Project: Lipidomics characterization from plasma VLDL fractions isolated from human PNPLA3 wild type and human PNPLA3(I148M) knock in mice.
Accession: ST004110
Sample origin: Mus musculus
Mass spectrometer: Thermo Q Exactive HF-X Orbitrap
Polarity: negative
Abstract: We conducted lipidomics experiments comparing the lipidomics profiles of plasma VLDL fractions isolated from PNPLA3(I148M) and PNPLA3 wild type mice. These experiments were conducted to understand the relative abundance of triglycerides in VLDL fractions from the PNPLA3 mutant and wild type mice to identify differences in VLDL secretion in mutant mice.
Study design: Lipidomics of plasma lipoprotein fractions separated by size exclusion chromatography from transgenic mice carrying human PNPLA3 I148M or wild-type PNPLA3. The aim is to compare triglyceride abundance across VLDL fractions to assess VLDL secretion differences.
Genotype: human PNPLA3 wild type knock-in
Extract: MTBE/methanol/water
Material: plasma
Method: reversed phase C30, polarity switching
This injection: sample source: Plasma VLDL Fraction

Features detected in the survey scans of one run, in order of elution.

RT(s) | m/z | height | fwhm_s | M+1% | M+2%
524 | 250.9807 | 1.1e5 | 29 | - | -
524 | 859.5893 | 8.9e4 | 18 | - | -
525 | 630.8968 | 8.7e4 | 15 | - | -
525 | 770.9622 | 8.4e4 | 21 | - | -
526 | 249.9634 | 1.3e5 | 13 | - | -
526 | 267.0681 | 8.5e4 | 4 | - | -
526 | 236.1058 | 8.5e4 | 24 | - | -
527 | 357.1168 | 8.5e4 | 12 | - | -
529 | 844.9494 | 8.6e4 | 6 | - | -
530 | 499.4364 | 9.9e4 | 32 | - | -
530 | 638.8133 | 8.8e4 | 10 | - | -
531 | 337.9066 | 9.6e4 | 14 | - | -
531 | 353.9549 | 9.3e4 | 61 | - | -
532 | 249.9640 | 1.2e5 | 58 | - | -
533 | 224.9174 | 1.4e5 | 20 | - | -
534 | 770.5762 | 8.6e4 | 13 | - | -
537 | 250.1603 | 1.4e5 | 67 | - | -
537 | 267.0680 | 8.4e4 | 6 | - | -
539 | 243.0606 | 8.5e4 | 14 | - | -
539 | 415.9253 | 8.4e4 | 10 | - | -
541 | 248.9370 | 1.9e5 | 11 | - | -
542 | 248.7305 | 2.3e5 | 4 | - | -
543 | 736.5216 | 2.1e5 | 7 | - | -
544 | 249.1180 | 1.3e5 | 28 | - | -
544 | 304.9145 | 9.5e4 | 32 | - | -
545 | 224.9150 | 1.3e5 | 8 | - | -
545 | 859.5890 | 9.2e4 | 17 | - | -
546 | 208.0726 | 8.9e4 | 9 | - | -
546 | 248.9283 | 8.3e4 | 7 | - | -
548 | 244.1141 | 1.2e5 | 77 | - | -
548 | 267.0681 | 8.7e4 | 8 | - | -
548 | 507.2078 | 8.4e4 | 10 | - | -
549 | 299.0981 | 1.0e5 | 10 | - | -
549 | 508.8943 | 8.5e4 | 11 | - | -
550 | 492.8563 | 9.0e4 | 43 | - | -
551 | 229.0380 | 1.0e5 | 7 | - | -
551 | 527.4674 | 8.9e4 | 36 | - | -
552 | 770.9619 | 8.7e4 | 13 | - | -
552 | 1734.9440 | 1.1e5 | 28 | - | -
554 | 249.2133 | 1.2e5 | 15 | - | -
